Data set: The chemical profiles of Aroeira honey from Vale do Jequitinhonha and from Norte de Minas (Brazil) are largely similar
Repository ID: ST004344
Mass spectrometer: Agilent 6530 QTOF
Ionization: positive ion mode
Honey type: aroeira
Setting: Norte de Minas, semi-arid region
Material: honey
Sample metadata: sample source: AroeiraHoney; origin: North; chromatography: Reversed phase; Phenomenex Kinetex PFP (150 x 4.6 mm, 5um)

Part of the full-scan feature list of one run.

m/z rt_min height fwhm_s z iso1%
114.947 4.69 1.1e3 6 - -
233.138 4.70 1.3e3 24 - -
218.933 4.70 9.2e2 12 - -
382.147 4.71 1.5e3 21 - -
109.029 4.71 1.4e3 13 - -
254.997 4.71 9.7e2 11 - -
106.945 4.72 9.3e2 3 - -
237.086 4.72 1.2e3 3 - -
298.131 4.72 8.7e2 5 - -
141.002 4.73 1.5e3 30 - -
248.151 4.74 1.3e3 8 - -
258.131 4.74 1.1e3 8 - -
165.054 4.74 1.1e3 4 - -
419.319 4.75 8.6e2 13 - -
366.115 4.77 1.8e3 7 - -
122.054 4.77 1.2e3 15 - -
161.065 4.77 1.2e3 17 - -
124.935 4.77 9.0e2 10 - -
207.034 4.77 8.9e2 10 - -
297.240 4.77 1.3e3 10 - -
142.906 4.77 1.3e3 3 - -
167.035 4.77 1.1e3 15 - -
298.126 4.77 1.0e3 9 - -
127.039 4.78 1.6e3 52 - -
295.163 4.78 1.2e3 3 - -
316.995 4.78 1.1e3 10 - -
248.148 4.79 1.3e3 5 - -
141.960 4.79 1.0e3 15 - -
329.174 4.79 9.0e2 5 - -
141.957 4.80 1.2e3 10 - -
234.904 4.80 1.0e3 6 - -
104.010 4.81 1.3e3 6 - -
282.136 4.81 1.2e3 9 - -
102.946 4.81 1.1e3 20 - -
128.951 4.82 3.0e3 93 - -
128.049 4.82 1.2e3 7 - -
233.137 4.82 1.0e3 9 - -
308.113 4.83 2.9e3 22 - -
140.956 4.83 2.3e3 37 - -
219.076 4.83 1.1e3 8 - -
391.282 4.84 1.7e3 5 1 38
144.101 4.85 1.5e3 6 - -
194.119 4.85 1.2e3 3 - -
298.131 4.85 1.0e3 8 - -
120.907 4.85 9.1e2 6 - -
100.932 4.86 1.8e3 24 - -
280.117 4.86 1.8e3 16 - -
279.163 4.86 1.3e3 4 - -
282.132 4.86 1.2e3 8 - -
300.145 4.86 1.1e3 13 - -
315.156 4.86 9.6e2 8 - -
111.011 4.86 9.3e2 6 - -
207.031 4.87 1.3e3 25 - -
309.117 4.87 1.3e3 5 - -
149.054 4.88 1.5e3 4 - -
148.040 4.88 1.2e3 7 - -
137.059 4.88 1.1e3 3 - -
295.159 4.88 1.5e3 6 - -
445.797 4.88 1.2e3 44 - -
273.183 4.89 9.5e2 4 - -
345.137 4.93 3.0e3 25 1 28
137.965 4.93 1.3e3 11 - -
167.033 4.93 9.4e2 9 - -
123.115 4.93 8.5e2 8 - -
132.102 4.94 2.0e3 10 - -
366.116 4.94 1.8e3 16 - -
311.118 4.94 1.5e3 4 - -
125.927 4.94 1.2e3 7 - -
328.129 4.95 1.4e3 24 - -
114.066 4.95 1.0e3 57 - -
134.942 4.95 8.7e2 24 - -
124.963 4.96 8.8e2 16 - -
234.148 4.97 1.7e3 14 - -
220.028 4.97 1.3e3 9 - -
142.948 4.97 1.1e3 6 - -
174.993 4.97 9.8e2 7 - -
106.972 4.97 9.6e2 12 - -
107.050 4.98 1.8e3 10 - -
148.045 4.98 1.4e3 9 - -
170.996 4.98 1.2e3 6 - -
180.975 4.98 1.1e3 27 - -
137.060 4.99 3.1e3 8 - -
121.028 4.99 1.7e3 3 - -
103.055 4.99 1.5e3 8 - -
339.123 4.99 1.2e3 5 - -
309.122 4.99 1.1e3 3 - -
329.084 4.99 2.1e3 9 - -
365.107 4.99 2.1e3 12 - -
109.066 4.99 1.6e3 7 - -
393.296 4.99 1.5e3 17 - -
204.061 4.99 1.1e3 9 - -
157.007 4.99 1.1e3 25 - -
282.132 5.00 1.3e3 17 - -
140.986 5.00 9.8e2 9 - -
122.024 5.01 1.5e3 9 - -
414.270 5.01 1.3e3 36 - -
142.909 5.01 1.1e3 2 - -
120.082 5.01 8.7e2 14 - -
118.065 5.02 1.8e3 10 - -
329.171 5.02 1.0e3 15 - -
105.034 5.04 1.4e3 23 - -
325.268 5.04 8.8e2 6 - -
193.930 5.04 1.5e3 22 - -
135.078 5.04 1.0e3 5 - -
316.136 5.05 9.2e2 12 - -
276.193 5.05 9.0e2 8 - -
248.149 5.07 1.5e3 15 - -
188.879 5.07 9.0e2 19 - -
273.184 5.07 8.5e2 6 - -
229.155 5.08 2.5e3 37 - -
122.053 5.08 9.2e2 5 - -
216.123 5.08 8.5e2 29 - -
279.159 5.09 1.6e3 25 1 22
223.063 5.09 1.0e3 13 - -
132.003 5.09 8.7e2 4 - -
110.071 5.10 1.9e3 38 - -
141.005 5.10 1.5e3 4 - -
124.963 5.10 1.3e3 7 - -
143.033 5.10 1.3e3 9 - -
230.139 5.12 2.1e3 19 - -
134.893 5.12 1.9e3 61 - -
114.949 5.12 8.7e2 9 - -
365.109 5.13 1.0e3 5 - -
258.135 5.15 1.9e3 12 - -
161.061 5.15 1.4e3 42 - -
150.113 5.15 1.3e3 6 - -
179.072 5.15 9.0e2 2 - -
143.031 5.15 8.7e2 4 - -
166.958 5.16 1.6e3 17 - -
419.316 5.17 9.4e2 6 - -
111.044 5.18 1.0e3 14 - -
332.983 5.19 8.8e2 4 - -
102.944 5.20 1.4e3 32 - -
109.944 5.20 1.2e3 10 - -
198.931 5.20 1.1e3 16 - -
236.149 5.20 1.1e3 30 - -
300.146 5.20 8.5e2 9 - -
175.919 5.20 1.6e3 12 - -
248.150 5.20 1.3e3 4 - -
151.029 5.21 9.2e2 11 - -
129.105 5.21 8.8e2 4 - -
506.186 5.22 3.1e3 13 1 29
140.984 5.22 9.8e2 5 - -
220.922 5.22 8.6e2 5 - -
329.172 5.23 1.2e3 17 - -
193.933 5.23 1.0e3 7 - -
106.972 5.24 9.3e2 18 - -
141.002 5.25 1.6e3 42 - -
140.954 5.25 1.4e3 5 - -
136.061 5.25 1.2e3 7 - -
282.134 5.25 1.1e3 8 - -
110.072 5.25 9.6e2 4 - -
141.959 5.26 1.3e3 18 - -
310.131 5.26 8.9e2 3 - -
344.136 5.26 2.3e3 4 - -
125.023 5.26 1.2e3 16 - -
120.908 5.26 9.9e2 8 - -
241.156 5.27 1.7e3 12 - -
150.093 5.28 1.7e3 7 - -
134.944 5.28 9.9e2 5 - -
316.992 5.28 8.9e2 5 - -
165.902 5.28 8.8e2 6 - -
175.086 5.29 1.4e3 5 - -
135.045 5.29 1.1e3 3 - -
109.029 5.29 1.1e3 8 - -
104.107 5.29 8.8e2 39 - -
296.113 5.30 1.7e3 6 - -
297.241 5.31 1.6e3 17 - -
130.065 5.31 1.2e3 7 - -
115.039 5.31 1.0e3 18 - -
527.187 5.31 1.1e3 6 - -
122.967 5.32 2.0e3 38 - -
308.113 5.32 1.6e3 7 - -
382.145 5.32 1.2e3 4 - -
134.940 5.32 9.6e2 10 - -
244.942 5.33 2.1e3 114 - -
111.010 5.33 1.0e3 7 - -
124.962 5.33 9.9e2 6 - -
243.941 5.34 9.3e2 15 - -
279.157 5.35 1.1e3 6 - -
111.047 5.35 8.5e2 11 - -
110.009 5.36 1.5e3 16 - -
137.964 5.36 1.2e3 21 - -
303.144 5.36 9.7e2 4 - -
150.112 5.37 1.1e3 10 - -
441.798 5.37 1.1e3 4 - -
393.298 5.37 1.2e3 11 - -
255.269 5.37 1.1e3 5 - -
234.907 5.37 8.6e2 9 - -
133.927 5.39 2.1e3 44 - -
121.029 5.40 1.9e3 7 - -
365.105 5.40 1.4e3 32 - -
207.032 5.40 1.1e3 15 - -
178.095 5.40 9.3e2 5 - -
174.992 5.41 1.4e3 16 - -
112.999 5.41 1.0e3 5 - -
118.064 5.42 1.1e3 6 - -
233.136 5.42 9.9e2 7 - -
303.148 5.42 9.6e2 5 - -
148.040 5.42 9.6e2 5 - -
237.088 5.42 3.4e3 6 - -
152.980 5.42 1.6e3 49 - -
259.069 5.42 1.2e3 7 - -
127.073 5.42 1.2e3 31 - -
309.119 5.42 1.1e3 4 - -
157.007 5.42 9.0e2 8 - -
128.050 5.43 1.8e3 6 - -
216.122 5.43 1.0e3 7 - -
251.169 5.43 8.8e2 4 - -
141.957 5.44 1.2e3 4 - -
126.951 5.44 8.5e2 3 - -
219.076 5.45 8.9e2 6 - -
182.996 5.45 8.5e2 7 - -
112.956 5.47 1.6e3 95 - -
223.065 5.47 9.5e2 22 - -
109.944 5.48 1.1e3 6 - -
136.076 5.48 1.0e3 4 - -
127.036 5.49 1.3e3 6 - -
234.149 5.50 1.7e3 24 - -
405.126 5.50 9.7e2 8 - -
140.956 5.51 1.7e3 18 - -
456.208 5.51 1.4e3 20 1 29
441.801 5.51 1.3e3 11 - -
412.219 5.53 1.8e3 10 - -
141.004 5.53 1.7e3 4 - -
229.154 5.53 1.5e3 25 - -
233.135 5.53 1.0e3 4 - -
153.056 5.53 9.8e2 8 - -
365.132 5.53 9.4e2 6 - -
105.033 5.54 1.0e3 15 - -
102.128 5.56 2.5e3 32 - -
234.151 5.56 1.7e3 15 - -
140.999 5.57 1.5e3 4 - -
414.266 5.57 1.2e3 10 - -
311.141 5.57 9.7e2 4 - -
107.069 5.58 1.0e3 14 - -
251.167 5.58 9.8e2 9 - -
127.038 5.60 1.6e3 22 - -
120.907 5.60 1.2e3 11 - -
160.089 5.60 9.6e2 4 - -
156.922 5.60 9.6e2 5 - -
141.959 5.61 1.2e3 17 - -
219.048 5.62 1.4e3 25 - -
136.987 5.62 9.0e2 6 - -
113.964 5.63 2.1e3 84 - -
234.147 5.63 1.5e3 5 - -
223.062 5.63 1.0e3 9 - -
120.045 5.63 9.7e2 11 - -
134.942 5.63 9.4e2 11 - -
109.101 5.63 8.7e2 20 - -
126.967 5.64 1.2e3 42 - -
135.042 5.64 1.2e3 8 - -
216.124 5.64 1.0e3 14 - -
103.054 5.64 8.9e2 5 - -
217.105 5.64 8.5e2 8 - -
241.944 5.65 2.4e3 41 - -
297.240 5.65 1.1e3 14 - -
445.795 5.66 1.3e3 23 - -
233.153 5.66 1.2e3 4 - -
265.026 5.66 1.1e3 5 - -
122.052 5.66 9.5e2 7 - -
175.920 5.67 1.5e3 20 - -
149.062 5.67 1.5e3 12 - -
233.135 5.67 1.0e3 5 - -
167.036 5.67 8.7e2 7 - -
207.032 5.68 1.1e3 6 - -
166.959 5.69 1.9e3 13 - -
320.114 5.69 1.2e3 7 - -
121.029 5.69 2.7e3 11 - -
273.184 5.69 9.2e2 9 - -
136.060 5.71 8.6e2 4 - -
365.109 5.72 1.6e3 18 - -
371.146 5.72 9.8e2 12 - -
130.065 5.73 1.9e3 6 - -
124.962 5.73 1.3e3 9 - -
112.996 5.74 9.5e2 3 - -
162.129 5.74 8.8e2 4 - -
203.081 5.74 1.2e3 3 - -
209.091 5.74 1.0e3 12 - -
193.929 5.75 1.5e3 17 - -
109.944 5.75 1.1e3 16 - -
198.933 5.75 8.7e2 6 - -
478.388 5.76 1.4e3 5 - -
188.877 5.76 1.1e3 4 - -
134.941 5.77 1.2e3 6 - -
144.979 5.80 9.7e2 4 - -
156.922 5.80 8.8e2 15 - -
265.025 5.80 1.2e3 5 - -
176.091 5.80 1.1e3 11 - -
106.973 5.80 9.3e2 5 - -
297.239 5.82 1.8e3 15 - -
254.140 5.82 1.1e3 4 - -
174.993 5.82 9.9e2 6 - -
251.168 5.83 2.5e3 18 - -
122.970 5.83 1.2e3 4 - -
124.038 5.83 1.0e3 7 - -
102.945 5.84 1.1e3 16 - -
140.070 5.85 3.5e3 5 - -
121.030 5.85 2.3e3 8 - -
299.113 5.85 1.4e3 5 - -
218.930 5.85 9.3e2 9 - -
134.944 5.85 1.1e3 13 - -
124.962 5.85 1.0e3 8 - -
108.914 5.86 9.6e2 6 - -
120.081 5.86 9.6e2 18 - -
158.998 5.86 9.4e2 7 - -
107.069 5.86 9.2e2 9 - -
105.035 5.87 1.1e3 8 - -
195.118 5.87 1.0e3 4 - -
144.982 5.87 1.0e3 6 - -
245.078 5.87 8.9e2 9 - -
279.160 5.89 1.5e3 44 - -
322.129 5.90 2.8e3 4 1 29
127.040 5.90 1.2e3 11 - -
162.131 5.90 1.2e3 10 - -
114.950 5.90 9.6e2 4 - -
543.183 5.91 2.8e3 5 1 28
527.184 5.91 1.7e3 4 - -
144.102 5.91 1.4e3 9 - -
399.139 5.91 1.2e3 7 - -
161.061 5.91 1.2e3 7 - -
339.157 5.91 1.3e3 3 - -
140.956 5.92 1.6e3 42 - -
393.297 5.92 1.2e3 44 - -
160.076 5.93 2.3e3 5 - -
124.040 5.93 1.2e3 7 - -
136.077 5.93 9.1e2 4 - -
132.102 5.93 9.1e2 27 - -
130.065 5.94 1.3e3 4 - -
122.052 5.94 9.5e2 5 - -
126.947 5.94 9.4e2 3 - -
126.949 5.95 1.0e3 21 - -
207.033 5.95 9.8e2 20 - -
383.145 5.96 3.4e3 6 1 38
154.975 5.96 8.9e2 15 - -
365.104 5.96 1.4e3 12 - -
162.128 5.96 9.3e2 9 - -
244.942 5.97 2.0e3 72 - -
129.101 5.97 1.1e3 6 - -
124.961 5.97 9.1e2 5 - -
151.031 5.97 9.0e2 7 - -
241.944 5.98 2.5e3 39 - -
315.158 5.98 1.6e3 28 - -
141.002 5.98 1.5e3 25 - -
149.059 5.99 1.5e3 5 - -
329.173 5.99 1.5e3 49 - -
104.107 5.99 9.1e2 10 - -
178.123 5.99 9.0e2 13 - -
112.954 6.00 1.6e3 6 - -
303.145 6.01 9.6e2 4 - -
412.218 6.02 1.8e3 27 - -
116.932 6.02 1.8e3 5 - -
365.108 6.02 1.4e3 9 - -
218.091 6.02 8.5e2 3 - -
214.144 6.03 8.8e2 18 - -
441.801 6.04 1.2e3 40 - -
188.878 6.04 9.6e2 3 - -
124.040 6.05 1.2e3 17 - -
142.948 6.05 8.5e2 4 - -
162.128 6.06 1.0e3 7 - -
149.062 6.07 1.5e3 3 - -
110.975 6.07 2.4e3 30 - -
297.241 6.07 1.6e3 20 - -
193.929 6.07 1.3e3 31 - -
134.942 6.07 9.1e2 10 - -
234.153 6.08 1.8e3 20 - -
511.190 6.08 1.7e3 5 1 31
119.087 6.08 9.7e2 17 - -
216.126 6.08 8.6e2 4 - -
493.184 6.10 9.0e2 4 - -
207.031 6.11 1.1e3 10 - -
111.044 6.11 9.8e2 13 - -
309.124 6.11 9.3e2 22 - -
265.022 6.12 1.4e3 23 - -
216.979 6.12 1.1e3 24 - -
223.064 6.12 8.9e2 12 - -
161.060 6.13 1.4e3 13 - -
150.112 6.13 9.6e2 7 - -
123.081 6.13 9.2e2 4 - -
315.155 6.14 1.1e3 4 - -
490.193 6.16 2.2e3 6 - -
178.122 6.16 1.2e3 8 - -
140.985 6.16 1.0e3 7 - -
273.183 6.16 9.1e2 9 - -
282.124 6.16 8.5e2 5 - -
126.951 6.17 1.1e3 10 - -
347.124 6.17 1.1e3 7 - -
136.061 6.17 1.1e3 5 - -
134.943 6.17 9.6e2 18 - -
167.033 6.17 9.0e2 22 - -
107.069 6.18 1.3e3 4 - -
353.301 6.18 9.4e2 8 - -
255.270 6.18 9.1e2 3 - -
365.132 6.18 2.8e3 4 - -
104.009 6.18 8.7e2 43 - -
236.150 6.18 8.6e2 9 - -
125.024 6.19 9.3e2 6 - -
128.951 6.20 2.9e3 82 - -
173.071 6.20 2.0e3 4 - -
445.796 6.20 1.3e3 37 - -
